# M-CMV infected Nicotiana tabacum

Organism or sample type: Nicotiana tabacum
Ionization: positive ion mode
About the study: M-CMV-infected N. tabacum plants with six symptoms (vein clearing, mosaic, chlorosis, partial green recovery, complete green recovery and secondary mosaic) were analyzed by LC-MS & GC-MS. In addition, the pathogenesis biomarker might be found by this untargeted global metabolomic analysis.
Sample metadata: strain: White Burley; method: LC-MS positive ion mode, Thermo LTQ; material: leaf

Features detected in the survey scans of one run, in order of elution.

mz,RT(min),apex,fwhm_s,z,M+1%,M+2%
753.2,4.37,1.7e4,3,-,-,-
467.3,4.37,1.7e4,1,-,-,-
805.3,4.37,1.6e4,3,-,-,-
725.9,4.37,1.6e4,3,-,-,-
606.3,4.38,3.9e4,2,1,46,-
189.1,4.38,2.6e4,14,-,-,-
423.4,4.38,1.7e4,6,-,-,-
471.5,4.38,1.6e4,12,-,-,-
806.3,4.38,1.6e4,5,-,-,-
605.4,4.38,1.6e4,4,-,-,-
561.5,4.39,3.6e4,3,1,39,-
220.1,4.39,3.6e4,3,-,-,-
539.3,4.39,2.6e4,8,-,-,-
777.3,4.39,1.7e4,6,1,68,-
428.4,4.39,1.6e4,4,-,-,-
582.2,4.39,2.7e4,3,-,-,-
464.2,4.39,1.5e4,2,-,-,-
604.3,4.39,1.4e4,13,-,-,-
839.3,4.40,4.1e4,2,-,-,-
857.1,4.40,3.4e4,2,-,-,-
862.6,4.40,1.9e4,2,-,-,-
513.5,4.40,1.6e4,7,-,-,-
823.3,4.41,4.6e4,4,1,36,19
385.4,4.41,3.3e4,3,-,-,-
258.0,4.42,4.0e4,3,1,28,-
505.4,4.42,2.4e4,4,-,-,-
500.3,4.42,1.9e4,2,-,-,-
545.6,4.43,3.8e4,4,-,-,-
482.8,4.43,3.7e4,4,-,-,-
179.4,4.43,2.9e4,7,-,-,-
263.2,4.43,2.1e4,2,-,-,-
343.3,4.43,1.9e4,6,-,-,-
538.3,4.43,1.8e4,12,-,-,-
669.4,4.43,1.4e4,5,-,-,-
851.2,4.43,2.3e4,3,-,-,-
663.7,4.43,1.6e4,4,-,-,-
966.8,4.44,4.4e4,2,-,-,-
507.5,4.44,4.3e4,2,-,-,-
194.1,4.44,2.8e4,18,-,-,-
830.3,4.44,2.8e4,4,1,62,-
438.3,4.44,1.7e4,3,-,-,-
829.5,4.45,5.0e4,3,1,56,-
989.5,4.45,2.8e4,2,-,-,-
806.8,4.45,1.8e4,4,-,-,-
324.2,4.45,3.7e4,3,-,-,-
472.2,4.45,3.4e4,2,-,-,-
437.5,4.45,1.7e4,2,-,-,-
501.4,4.45,1.5e4,6,-,-,-
329.3,4.46,2.7e4,3,-,-,-
448.3,4.46,2.2e4,3,-,-,-
346.2,4.47,2.8e4,3,-,-,-
222.1,4.47,2.4e4,4,-,-,-
414.4,4.47,1.6e4,2,-,-,-
351.3,4.47,1.5e4,3,-,-,-
904.0,4.47,1.4e4,4,-,-,-
433.4,4.48,3.9e4,3,-,-,-
383.4,4.48,2.9e4,2,-,-,-
407.4,4.48,2.7e4,7,-,-,-
976.5,4.48,2.7e4,2,-,-,-
427.5,4.48,2.3e4,5,-,-,-
554.2,4.48,2.2e4,5,-,-,-
641.5,4.48,2.0e4,2,-,-,-
525.4,4.49,7.8e4,2,1,30,-
389.3,4.49,6.4e4,2,-,-,-
543.5,4.49,2.8e4,5,-,-,-
328.3,4.49,1.7e4,5,-,-,-
485.3,4.49,1.7e4,5,-,-,-
428.3,4.49,1.4e4,4,-,-,-
598.2,4.49,6.3e4,1,1,37,17
603.6,4.49,3.9e4,3,-,-,-
503.1,4.49,2.8e4,6,-,-,-
637.4,4.49,2.0e4,2,-,-,-
258.1,4.50,5.4e4,3,-,-,-
452.2,4.50,2.3e4,4,-,-,-
638.5,4.50,1.8e4,4,1,56,-
263.3,4.50,1.8e4,3,-,-,-
303.5,4.51,6.3e4,3,-,-,-
287.2,4.51,5.5e4,6,-,-,-
291.2,4.51,5.1e4,2,1,29,-
348.3,4.51,4.4e4,2,1,26,23
323.2,4.51,4.2e4,2,-,-,-
423.4,4.51,2.9e4,2,-,-,-
385.5,4.51,2.8e4,2,-,-,-
626.6,4.51,2.1e4,3,1,46,-
313.3,4.51,1.9e4,2,-,-,-
155.1,4.51,1.9e4,50,-,-,-
703.4,4.51,1.8e4,4,-,-,-
325.4,4.52,5.7e4,3,1,22,15
418.1,4.52,4.3e4,3,-,-,-
340.2,4.52,4.1e4,2,-,-,-
408.1,4.52,3.1e4,3,-,-,-
589.5,4.52,2.3e4,4,1,58,-
422.3,4.52,2.0e4,9,-,-,-
587.5,4.52,1.9e4,5,-,-,-
341.4,4.52,1.8e4,5,1,37,-
466.3,4.52,1.7e4,8,-,-,-
469.3,4.52,1.7e4,5,-,-,-
542.4,4.52,1.4e4,10,-,-,-
588.4,4.52,2.1e4,5,-,-,-
619.6,4.52,1.6e4,6,-,-,-
853.6,4.52,1.6e4,8,-,-,-
524.4,4.53,5.4e4,3,-,-,-
546.5,4.53,1.9e4,5,-,-,-
482.5,4.53,1.8e4,7,-,-,-
547.5,4.53,1.6e4,8,-,-,-
538.6,4.53,1.5e4,5,-,-,-
388.1,4.54,5.7e4,3,-,-,-
212.1,4.54,5.5e4,2,-,-,-
296.1,4.54,5.4e4,3,1,34,-
837.3,4.54,2.4e4,5,-,-,-
114.1,4.54,2.3e4,20,-,-,-
881.4,4.54,1.8e4,7,-,-,-
424.3,4.54,1.7e4,3,-,-,-
878.3,4.54,1.6e4,4,1,81,-
369.4,4.54,1.6e4,2,-,-,-
487.3,4.54,1.5e4,8,-,-,-
105.3,4.54,7.9e4,4,-,-,-
230.2,4.54,6.5e4,2,-,-,-
425.3,4.54,5.9e4,2,-,-,-
116.0,4.54,5.7e4,47,-,-,-
685.4,4.54,4.2e4,2,1,50,-
670.5,4.54,3.7e4,2,-,-,-
402.4,4.54,2.8e4,2,-,-,-
680.3,4.54,2.8e4,4,-,-,-
252.2,4.54,2.5e4,2,-,-,-
701.6,4.54,2.5e4,4,-,-,-
353.3,4.54,2.3e4,5,-,-,-
700.4,4.54,2.0e4,3,-,-,-
465.3,4.54,1.7e4,8,-,-,-
729.4,4.54,1.7e4,2,-,-,-
221.2,4.54,1.6e4,9,-,-,-
689.5,4.54,1.5e4,6,1,65,-
493.4,4.54,1.4e4,9,-,-,-
420.3,4.55,6.6e4,2,1,35,-
301.3,4.55,4.8e4,22,-,-,-
843.5,4.55,4.3e4,2,-,-,-
574.2,4.55,3.5e4,2,1,52,-
681.2,4.55,2.4e4,2,-,-,-
409.3,4.55,2.1e4,8,-,-,-
699.9,4.55,1.9e4,7,-,-,-
439.5,4.55,1.8e4,2,-,-,-
443.4,4.55,1.7e4,3,-,-,-
734.6,4.55,1.7e4,2,-,-,-
728.3,4.55,1.7e4,3,-,-,-
679.5,4.55,1.7e4,6,-,-,-
138.0,4.55,1.6e4,9,-,-,-
320.1,4.55,1.4e4,4,-,-,-
845.6,4.56,5.1e4,2,1,63,-
286.2,4.56,5.1e4,2,-,-,-
821.4,4.56,4.5e4,2,-,-,-
838.2,4.56,4.4e4,2,-,-,-
822.4,4.56,4.2e4,2,-,-,-
357.2,4.56,2.8e4,2,-,-,-
275.3,4.56,2.7e4,3,-,-,-
216.2,4.56,2.5e4,8,-,-,-
387.4,4.56,2.2e4,8,-,-,-
733.5,4.56,2.2e4,3,-,-,-
130.1,4.56,2.0e4,42,-,-,-
332.3,4.56,1.9e4,2,-,-,-
337.3,4.56,1.8e4,5,-,-,-
931.5,4.56,1.6e4,3,-,-,-
828.9,4.56,1.5e4,2,-,-,-
905.7,4.56,1.5e4,5,-,-,-
752.6,4.56,1.4e4,7,-,-,-
840.4,4.56,1.4e4,4,-,-,-
522.3,4.56,3.1e4,5,-,-,-
92.1,4.56,2.6e4,7,-,-,-
880.3,4.56,2.4e4,5,-,-,-
852.5,4.56,1.7e4,3,-,-,-
678.4,4.56,1.7e4,4,-,-,-
454.6,4.57,6.4e4,2,-,-,-
453.4,4.57,6.0e4,2,-,-,-
777.0,4.57,1.8e4,3,-,-,-
544.5,4.57,1.6e4,4,-,-,-
377.3,4.58,6.6e4,4,1,32,-
274.1,4.58,3.8e4,2,-,-,-
707.6,4.58,2.8e4,3,1,40,-
536.0,4.58,2.5e4,5,-,-,-
312.2,4.58,2.5e4,3,-,-,-
600.7,4.58,2.4e4,2,-,-,-
467.3,4.58,2.3e4,4,-,-,-
419.3,4.58,2.2e4,5,-,-,-
179.3,4.58,2.1e4,10,-,-,-
669.8,4.58,2.1e4,4,-,-,-
555.5,4.58,1.6e4,4,-,-,-
499.5,4.58,1.5e4,6,-,-,-
214.2,4.59,3.9e4,3,-,-,-
702.3,4.59,3.4e4,3,-,-,-
790.2,4.59,2.4e4,2,-,-,-
410.3,4.59,2.2e4,2,-,-,-
818.7,4.59,2.0e4,4,-,-,-
671.6,4.59,1.9e4,4,1,60,-
668.6,4.59,1.9e4,5,-,-,-
687.1,4.59,1.8e4,2,-,-,-
415.4,4.59,1.8e4,4,-,-,-
695.4,4.59,1.6e4,3,-,-,-
735.1,4.59,1.5e4,6,-,-,-
236.1,4.59,3.0e4,5,-,-,-
343.3,4.59,2.4e4,5,-,-,-
616.1,4.59,2.2e4,3,-,-,-
213.5,4.59,1.5e4,2,-,-,-
562.4,4.60,6.6e4,2,-,-,-
360.1,4.60,5.0e4,2,-,-,-
361.1,4.60,3.0e4,2,-,-,-
561.8,4.60,2.7e4,2,-,-,-
270.2,4.60,2.0e4,3,-,-,-
621.5,4.60,1.7e4,2,-,-,-
682.3,4.60,1.6e4,5,-,-,-
365.4,4.60,6.1e4,2,1,26,-
827.6,4.60,4.8e4,2,1,36,28
699.2,4.60,1.4e4,2,-,-,-
442.2,4.61,2.2e4,5,-,-,-
352.3,4.61,1.8e4,3,-,-,-
903.6,4.61,1.7e4,4,-,-,-
450.3,4.62,2.3e4,3,-,-,-
508.8,4.62,1.9e4,2,-,-,-
821.1,4.62,1.7e4,3,-,-,-
340.1,4.62,1.7e4,3,-,-,-
207.3,4.62,6.9e4,3,-,-,-
230.2,4.62,5.8e4,2,-,-,-
240.1,4.62,3.0e4,3,-,-,-
144.1,4.62,2.8e4,3,-,-,-
504.5,4.62,2.4e4,4,-,-,-
438.1,4.62,2.2e4,2,-,-,-
282.2,4.62,1.9e4,7,-,-,-
698.4,4.62,1.6e4,7,-,-,-
424.3,4.62,1.5e4,6,-,-,-
292.0,4.62,1.5e4,4,-,-,-
813.5,4.62,1.4e4,4,-,-,-
439.2,4.63,4.8e4,3,-,-,-
216.2,4.63,4.6e4,2,-,-,-
386.2,4.63,3.3e4,3,-,-,-
772.3,4.63,2.0e4,4,-,-,-
888.2,4.63,1.7e4,3,-,-,-
908.6,4.63,1.6e4,3,-,-,-
967.2,4.63,1.5e4,3,-,-,-
462.4,4.63,1.5e4,7,-,-,-
679.9,4.63,1.4e4,5,-,-,-
370.4,4.64,3.2e4,3,-,-,-
220.0,4.64,2.9e4,5,-,-,-
390.2,4.65,7.3e4,2,-,-,-
389.2,4.65,6.2e4,2,-,-,-
388.2,4.65,5.2e4,2,-,-,-
520.2,4.65,4.7e4,4,-,-,-
295.7,4.65,3.4e4,3,-,-,-
489.5,4.65,3.2e4,3,-,-,-
636.2,4.65,1.9e4,2,1,52,-
423.3,4.65,1.6e4,3,-,-,-
242.2,4.65,1.6e4,3,-,-,-
984.3,4.65,1.6e4,4,-,-,-
327.4,4.65,1.6e4,5,-,-,-
701.4,4.65,1.5e4,3,-,-,-
777.1,4.65,2.0e4,3,-,-,-
326.3,4.65,1.8e4,5,-,-,-
320.3,4.65,1.8e4,3,-,-,-
261.2,4.66,4.9e4,2,1,24,16
692.5,4.66,4.0e4,4,1,54,-
697.6,4.66,3.9e4,1,-,-,-
192.2,4.66,1.9e4,3,-,-,-
513.4,4.66,1.7e4,2,-,-,-
585.6,4.66,1.7e4,2,-,-,-
448.3,4.66,1.6e4,2,-,-,-
646.5,4.66,1.5e4,3,-,-,-
297.2,4.66,1.4e4,13,-,-,-
525.5,4.67,6.8e4,3,1,46,-
653.3,4.67,2.5e4,5,-,-,-
821.4,4.67,2.3e4,2,-,-,-
739.4,4.67,2.1e4,8,-,-,-
843.5,4.67,1.8e4,3,1,41,-
665.5,4.67,1.8e4,2,-,-,-
269.3,4.67,7.5e4,2,-,-,-
426.2,4.67,7.4e4,2,1,28,-
337.3,4.67,6.6e4,2,1,37,-
313.3,4.67,3.2e4,3,-,-,-
431.4,4.67,2.7e4,1,-,-,-
284.3,4.67,2.4e4,3,-,-,-
671.5,4.67,2.2e4,2,-,-,-
563.5,4.67,1.9e4,9,-,-,-
468.4,4.67,1.8e4,9,-,-,-
435.4,4.67,1.7e4,4,-,-,-
680.5,4.67,1.7e4,4,-,-,-
648.9,4.67,1.5e4,4,-,-,-
810.1,4.68,2.9e4,3,-,-,-
267.2,4.68,2.5e4,3,-,-,-
677.4,4.68,2.2e4,3,-,-,-
224.1,4.68,1.9e4,10,-,-,-
831.6,4.68,1.8e4,2,1,73,-
335.3,4.68,1.7e4,4,-,-,-
658.5,4.68,1.6e4,6,-,-,-
470.3,4.69,2.1e4,4,-,-,-
517.6,4.69,2.0e4,6,-,-,-
465.4,4.69,1.9e4,2,-,-,-
450.2,4.69,1.6e4,6,-,-,-
631.5,4.69,1.6e4,4,-,-,-
654.3,4.69,1.5e4,3,1,37,-
471.4,4.70,5.9e4,2,1,42,-
363.3,4.70,4.3e4,2,1,28,-
436.3,4.70,4.0e4,2,-,-,-
441.4,4.70,3.3e4,6,1,28,-
816.8,4.70,1.7e4,5,1,53,-
94.1,4.70,4.3e4,4,-,-,-
734.1,4.70,3.5e4,6,-,-,-
194.1,4.70,3.0e4,10,-,-,-
684.5,4.70,2.2e4,6,-,-,-
690.4,4.70,1.5e4,8,-,-,-
740.5,4.70,1.5e4,6,-,-,-
389.4,4.71,5.6e4,3,-,-,-
473.5,4.71,5.3e4,3,-,-,-
235.1,4.71,4.4e4,3,-,-,-
118.0,4.71,3.1e4,12,-,-,-
174.1,4.71,2.5e4,3,-,-,-
157.1,4.71,2.2e4,9,-,-,-
734.6,4.71,2.1e4,5,-,-,-
402.2,4.71,2.1e4,3,-,-,-
684.0,4.71,1.8e4,7,-,-,-
191.1,4.71,1.7e4,8,-,-,-
564.4,4.71,1.5e4,12,-,-,-
236.0,4.72,2.4e4,3,-,-,-
179.2,4.72,1.5e4,10,-,-,-
223.1,4.72,7.2e4,2,-,-,-
664.2,4.72,2.1e4,7,-,-,-
683.1,4.72,2.0e4,4,-,-,-
343.2,4.73,7.6e4,2,-,-,-
339.3,4.73,6.5e4,2,-,-,-
521.4,4.73,6.1e4,2,-,-,-
234.1,4.73,5.7e4,8,-,-,-
338.3,4.73,5.7e4,2,-,-,-
516.2,4.73,5.1e4,2,-,-,-
358.2,4.73,4.3e4,2,-,-,-
543.5,4.73,3.2e4,3,1,40,-
239.2,4.73,3.1e4,3,-,-,-
540.3,4.73,3.1e4,4,-,-,-
537.5,4.73,2.3e4,4,-,-,-
699.6,4.73,1.9e4,3,-,-,-
245.2,4.73,1.8e4,5,-,-,-
241.2,4.73,1.7e4,5,-,-,-
700.5,4.73,1.5e4,9,-,-,-
665.2,4.73,1.5e4,4,-,-,-
515.4,4.73,1.4e4,4,-,-,-
365.4,4.74,7.3e4,2,-,-,-
545.6,4.74,3.4e4,4,-,-,-
344.3,4.74,3.1e4,4,-,-,-
538.3,4.74,2.3e4,3,-,-,-
317.3,4.74,1.9e4,4,-,-,-
705.6,4.74,1.7e4,4,-,-,-
501.4,4.75,7.7e4,2,-,-,-
287.1,4.75,7.4e4,2,-,-,-
586.3,4.75,1.7e4,12,-,-,-
574.3,4.75,1.6e4,3,-,-,-
247.2,4.75,1.6e4,7,-,-,-
295.9,4.75,3.9e4,6,-,-,-
590.3,4.75,3.5e4,3,1,52,-
300.2,4.75,2.9e4,3,-,-,-
812.3,4.75,1.7e4,4,-,-,-
575.3,4.75,1.5e4,7,-,-,-
277.2,4.75,1.4e4,5,-,-,-
359.4,4.76,4.1e4,7,-,-,-
213.1,4.76,3.8e4,2,-,-,-
389.4,4.76,3.8e4,2,-,-,-
666.2,4.76,3.1e4,3,-,-,-
230.3,4.76,2.7e4,3,-,-,-
252.2,4.76,2.4e4,3,-,-,-
452.3,4.76,2.3e4,2,-,-,-
974.5,4.76,2.2e4,3,-,-,-
558.2,4.76,1.8e4,4,-,-,-
355.3,4.76,1.7e4,7,-,-,-
506.3,4.76,1.7e4,5,-,-,-
991.5,4.76,1.5e4,4,-,-,-
457.5,4.77,5.1e4,4,1,30,-
541.5,4.77,3.2e4,6,-,-,-
667.3,4.77,3.1e4,2,-,-,-
803.3,4.77,2.1e4,2,-,-,-
498.5,4.77,2.0e4,3,-,-,-
820.6,4.77,1.9e4,3,-,-,-
879.3,4.77,1.4e4,6,-,-,-
386.1,4.78,5.1e4,4,-,-,-
442.2,4.78,4.4e4,2,1,39,22
476.3,4.78,2.9e4,6,-,-,-
804.3,4.78,2.5e4,4,-,-,-
733.5,4.78,1.9e4,3,-,-,-
494.4,4.78,1.8e4,6,-,-,-
837.8,4.78,1.8e4,6,-,-,-
625.7,4.78,1.6e4,3,-,-,-
453.4,4.78,1.6e4,6,-,-,-
491.2,4.78,1.5e4,6,-,-,-
365.4,4.78,6.0e4,2,-,-,-
566.4,4.78,3.8e4,3,1,55,26
295.3,4.78,3.5e4,4,-,-,-
569.0,4.78,2.2e4,5,-,-,-
684.3,4.78,2.2e4,4,-,-,-
589.2,4.78,2.2e4,4,-,-,-
452.0,4.78,1.6e4,2,-,-,-
162.1,4.78,1.5e4,10,-,-,-
497.4,4.78,1.5e4,9,-,-,-
686.2,4.79,6.8e4,4,1,45,-
691.6,4.79,4.9e4,8,1,51,-
473.4,4.79,2.7e4,4,-,-,-
565.4,4.79,2.0e4,2,-,-,-
613.3,4.79,1.6e4,5,-,-,-
560.3,4.79,1.5e4,3,-,-,-
